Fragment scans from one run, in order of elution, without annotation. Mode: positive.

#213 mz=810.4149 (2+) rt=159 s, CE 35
msms = {665.842: 395, 666.344: 302, 679.840: 998, 680.341: 778, 680.842: 310, 722.384: 260, 722.886: 200, 736.382: 999, 736.882: 848, 737.384: 398, 787.905: 121, 1065.523: 231, 1066.525: 126, 1164.591: 571, 1165.595: 367, 1166.598: 128, 1221.613: 329, 1222.617: 219}

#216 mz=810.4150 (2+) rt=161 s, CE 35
msms = {665.842: 226, 666.343: 184, 679.840: 722, 680.341: 566, 680.842: 207, 722.384: 172, 722.886: 146, 736.382: 999, 736.882: 656, 737.384: 250, 787.905: 151, 788.406: 112, 1065.523: 142, 1066.525: 79, 1164.591: 349, 1165.596: 220, 1221.612: 159, 1222.617: 126}

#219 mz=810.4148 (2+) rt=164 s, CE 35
msms = {665.842: 239, 666.343: 193, 679.840: 721, 680.341: 539, 680.842: 200, 722.384: 174, 722.886: 149, 736.382: 999, 736.882: 697, 737.384: 246, 787.904: 157, 788.407: 102, 1065.523: 143, 1066.526: 89, 1164.591: 349, 1165.595: 214, 1221.612: 166, 1222.617: 123}

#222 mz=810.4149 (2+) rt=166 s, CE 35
msms = {665.842: 188, 666.343: 144, 679.840: 634, 680.341: 483, 680.842: 157, 722.384: 150, 722.887: 117, 736.382: 999, 736.882: 688, 737.384: 255, 787.904: 161, 788.406: 124, 994.485: 67, 1065.523: 122, 1164.591: 284, 1165.595: 165, 1221.613: 117, 1222.619: 86}

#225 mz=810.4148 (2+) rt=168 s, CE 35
msms = {665.842: 228, 666.343: 194, 679.840: 725, 680.341: 545, 680.842: 190, 722.384: 175, 722.886: 141, 736.382: 999, 736.882: 684, 737.384: 264, 787.904: 148, 788.406: 111, 1065.522: 140, 1066.525: 89, 1164.591: 351, 1165.595: 207, 1221.613: 151, 1222.617: 123}

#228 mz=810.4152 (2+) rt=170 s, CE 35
msms = {665.842: 226, 666.344: 193, 679.840: 701, 680.341: 532, 680.842: 184, 722.384: 174, 722.886: 142, 736.382: 999, 736.882: 684, 737.385: 243, 787.905: 151, 788.406: 106, 1065.523: 135, 1066.526: 83, 1164.591: 342, 1165.596: 216, 1221.612: 154, 1222.618: 123}

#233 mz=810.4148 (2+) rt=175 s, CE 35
msms = {665.842: 428, 666.343: 324, 679.840: 999, 680.341: 820, 680.842: 322, 722.384: 247, 722.886: 205, 736.382: 990, 736.882: 824, 737.384: 373, 994.486: 125, 1065.523: 253, 1066.526: 147, 1164.591: 580, 1165.595: 372, 1166.599: 137, 1221.613: 358, 1222.617: 228}

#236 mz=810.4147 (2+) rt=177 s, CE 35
msms = {665.842: 230, 666.343: 172, 679.840: 730, 680.341: 535, 680.842: 195, 722.384: 170, 722.886: 129, 736.382: 999, 736.882: 721, 737.384: 250, 787.904: 155, 788.406: 110, 1065.522: 145, 1066.525: 84, 1164.591: 328, 1165.596: 215, 1221.612: 165, 1222.617: 114}

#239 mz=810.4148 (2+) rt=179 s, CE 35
msms = {665.842: 214, 666.343: 156, 679.840: 688, 680.341: 526, 680.842: 184, 722.384: 171, 722.886: 129, 736.382: 999, 736.882: 685, 737.384: 259, 787.904: 152, 788.405: 112, 1065.522: 138, 1066.526: 77, 1164.591: 315, 1165.595: 193, 1221.613: 149, 1222.618: 112}

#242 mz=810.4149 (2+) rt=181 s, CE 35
msms = {665.842: 249, 666.343: 217, 679.840: 762, 680.341: 582, 680.841: 204, 722.384: 190, 722.886: 151, 736.382: 999, 736.882: 719, 737.384: 268, 787.904: 153, 788.406: 122, 1065.523: 151, 1066.525: 87, 1164.591: 371, 1165.595: 233, 1221.613: 177, 1222.617: 128}

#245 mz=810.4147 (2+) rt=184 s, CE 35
msms = {665.842: 210, 666.343: 187, 679.840: 676, 680.341: 519, 680.842: 182, 722.384: 166, 722.886: 140, 736.382: 999, 736.882: 673, 737.384: 251, 787.904: 154, 788.406: 103, 793.392: 73, 1065.523: 145, 1164.591: 334, 1165.595: 208, 1221.612: 149, 1222.617: 104}

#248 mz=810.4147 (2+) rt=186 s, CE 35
msms = {665.842: 334, 666.343: 250, 679.840: 856, 680.341: 688, 680.842: 249, 722.384: 214, 722.886: 180, 736.382: 999, 736.882: 767, 737.384: 355, 787.905: 132, 788.406: 110, 1065.523: 199, 1066.526: 113, 1164.591: 465, 1165.595: 301, 1221.613: 265, 1222.617: 178}

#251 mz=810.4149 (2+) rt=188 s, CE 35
msms = {665.842: 384, 666.343: 288, 679.840: 952, 680.341: 758, 680.842: 291, 722.384: 225, 722.886: 189, 736.382: 999, 736.882: 856, 737.384: 387, 787.905: 126, 788.406: 114, 1065.522: 219, 1066.525: 130, 1164.590: 505, 1165.595: 325, 1221.612: 313, 1222.617: 201}

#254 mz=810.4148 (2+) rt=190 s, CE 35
msms = {665.842: 230, 666.343: 185, 679.840: 710, 680.341: 530, 680.842: 168, 722.384: 177, 722.886: 135, 736.382: 999, 736.882: 694, 737.384: 262, 787.904: 166, 788.406: 100, 1065.522: 145, 1066.524: 78, 1164.591: 321, 1165.595: 214, 1221.612: 158, 1222.617: 109}

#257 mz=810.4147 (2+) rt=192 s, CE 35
msms = {665.842: 352, 666.343: 258, 679.840: 881, 680.341: 692, 680.842: 257, 722.384: 215, 722.886: 171, 736.382: 999, 736.882: 804, 737.384: 362, 787.904: 131, 788.406: 114, 1065.523: 203, 1066.525: 119, 1164.591: 481, 1165.595: 301, 1221.612: 269, 1222.617: 179}

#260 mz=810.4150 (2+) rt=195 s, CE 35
msms = {665.842: 367, 666.343: 263, 679.840: 906, 680.341: 710, 680.842: 269, 722.384: 219, 722.886: 187, 736.382: 999, 736.882: 825, 737.384: 366, 787.905: 143, 788.406: 117, 1065.523: 208, 1066.525: 119, 1164.591: 484, 1165.595: 317, 1221.613: 289, 1222.617: 192}

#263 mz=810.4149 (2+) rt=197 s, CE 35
msms = {665.842: 509, 666.343: 386, 666.845: 162, 679.839: 999, 680.341: 818, 680.841: 316, 722.384: 250, 722.886: 211, 736.382: 759, 736.882: 606, 737.384: 279, 1065.523: 308, 1066.526: 180, 1164.590: 722, 1165.594: 465, 1166.599: 160, 1221.612: 525, 1222.617: 351}

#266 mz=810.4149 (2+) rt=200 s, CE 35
msms = {665.842: 329, 666.343: 249, 679.840: 859, 680.341: 653, 680.842: 245, 722.384: 206, 722.886: 170, 736.382: 999, 736.882: 788, 737.384: 330, 787.904: 140, 788.406: 109, 1065.523: 188, 1066.525: 112, 1164.591: 427, 1165.595: 281, 1221.613: 254, 1222.617: 172}

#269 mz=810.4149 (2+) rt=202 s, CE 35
msms = {665.842: 342, 666.343: 258, 679.840: 886, 680.341: 684, 680.842: 259, 722.384: 221, 722.886: 182, 736.382: 999, 736.882: 799, 737.384: 354, 787.905: 141, 788.406: 111, 1065.523: 198, 1066.525: 113, 1164.591: 457, 1165.595: 299, 1221.612: 267, 1222.617: 182}

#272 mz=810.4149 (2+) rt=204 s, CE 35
msms = {665.842: 274, 666.343: 231, 679.840: 782, 680.341: 607, 680.842: 228, 722.384: 193, 722.886: 158, 736.382: 999, 736.882: 734, 737.384: 267, 787.904: 165, 788.406: 112, 1065.523: 163, 1066.525: 94, 1164.591: 386, 1165.595: 235, 1221.613: 188, 1222.617: 143}

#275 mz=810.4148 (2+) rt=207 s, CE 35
msms = {665.842: 242, 666.343: 197, 679.840: 740, 680.341: 567, 680.842: 204, 722.384: 168, 722.886: 145, 736.382: 999, 736.882: 680, 737.384: 255, 787.905: 146, 788.406: 112, 1065.522: 145, 1066.525: 87, 1164.591: 348, 1165.596: 224, 1221.612: 171, 1222.617: 126}

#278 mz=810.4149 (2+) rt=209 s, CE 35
msms = {665.842: 363, 666.343: 262, 679.840: 908, 680.341: 711, 680.842: 285, 722.384: 212, 722.886: 175, 736.382: 999, 736.882: 817, 737.384: 353, 787.905: 125, 1065.523: 205, 1066.526: 118, 1164.591: 480, 1165.595: 321, 1166.598: 116, 1221.613: 285, 1222.617: 198}

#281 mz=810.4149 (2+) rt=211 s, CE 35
msms = {665.842: 391, 666.343: 279, 679.840: 916, 680.341: 733, 680.842: 284, 722.384: 229, 722.886: 187, 736.382: 999, 736.882: 832, 737.384: 380, 787.905: 125, 1065.523: 223, 1066.526: 132, 1164.591: 513, 1165.595: 345, 1166.599: 119, 1221.613: 308, 1222.617: 206}

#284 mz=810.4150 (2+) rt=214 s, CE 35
msms = {665.842: 488, 666.344: 374, 666.845: 150, 679.840: 999, 680.341: 808, 680.842: 327, 722.385: 249, 722.886: 210, 736.382: 789, 736.883: 645, 737.384: 291, 1065.523: 290, 1066.526: 164, 1164.591: 663, 1165.595: 445, 1166.599: 154, 1221.613: 457, 1222.617: 306}

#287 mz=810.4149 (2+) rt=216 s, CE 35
msms = {665.842: 284, 666.343: 231, 679.840: 808, 680.341: 618, 680.842: 225, 722.384: 184, 722.886: 159, 736.382: 999, 736.882: 724, 737.384: 298, 787.905: 152, 788.406: 113, 1065.523: 168, 1066.526: 100, 1164.591: 406, 1165.595: 259, 1221.613: 211, 1222.617: 155}

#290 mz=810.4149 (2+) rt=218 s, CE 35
msms = {665.842: 224, 666.343: 178, 679.840: 687, 680.341: 519, 680.842: 180, 722.384: 174, 722.886: 145, 736.382: 999, 736.882: 690, 737.384: 245, 787.905: 159, 788.406: 102, 1065.523: 142, 1066.526: 79, 1164.590: 317, 1165.595: 199, 1221.613: 150, 1222.618: 106}

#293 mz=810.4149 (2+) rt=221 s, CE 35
msms = {665.842: 343, 666.343: 237, 679.840: 875, 680.341: 697, 680.842: 261, 722.384: 208, 722.886: 178, 736.382: 999, 736.882: 832, 737.384: 359, 787.905: 135, 788.406: 112, 1065.523: 204, 1066.526: 111, 1164.591: 468, 1165.595: 308, 1221.613: 272, 1222.617: 176}

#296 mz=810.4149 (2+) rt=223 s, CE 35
msms = {665.842: 366, 666.343: 265, 679.840: 907, 680.341: 729, 680.842: 270, 722.384: 225, 722.886: 182, 736.382: 999, 736.882: 833, 737.384: 379, 787.905: 135, 1065.523: 213, 1066.525: 122, 1164.591: 496, 1165.596: 326, 1166.599: 116, 1221.613: 295, 1222.617: 204}

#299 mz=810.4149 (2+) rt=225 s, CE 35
msms = {665.842: 251, 666.343: 200, 679.840: 754, 680.341: 579, 680.842: 212, 722.384: 180, 722.886: 147, 736.382: 999, 736.882: 707, 737.384: 262, 787.905: 144, 788.406: 104, 1065.522: 154, 1066.525: 91, 1164.591: 371, 1165.595: 238, 1221.613: 170, 1222.617: 127}

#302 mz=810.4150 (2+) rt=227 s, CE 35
msms = {665.842: 282, 666.343: 212, 679.840: 783, 680.341: 609, 680.842: 219, 722.384: 187, 722.886: 153, 736.382: 999, 736.882: 736, 737.384: 301, 787.904: 157, 788.406: 110, 1065.522: 167, 1066.526: 100, 1164.591: 389, 1165.595: 250, 1221.613: 201, 1222.617: 149}

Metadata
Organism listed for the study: Chlamydomonas reinhardtii
Mass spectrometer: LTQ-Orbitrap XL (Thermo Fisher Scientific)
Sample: strain: C-9; organism: Chlamydomonas reinhardtii
Title: Chlamydomonas reinhardtii metabolite analysis
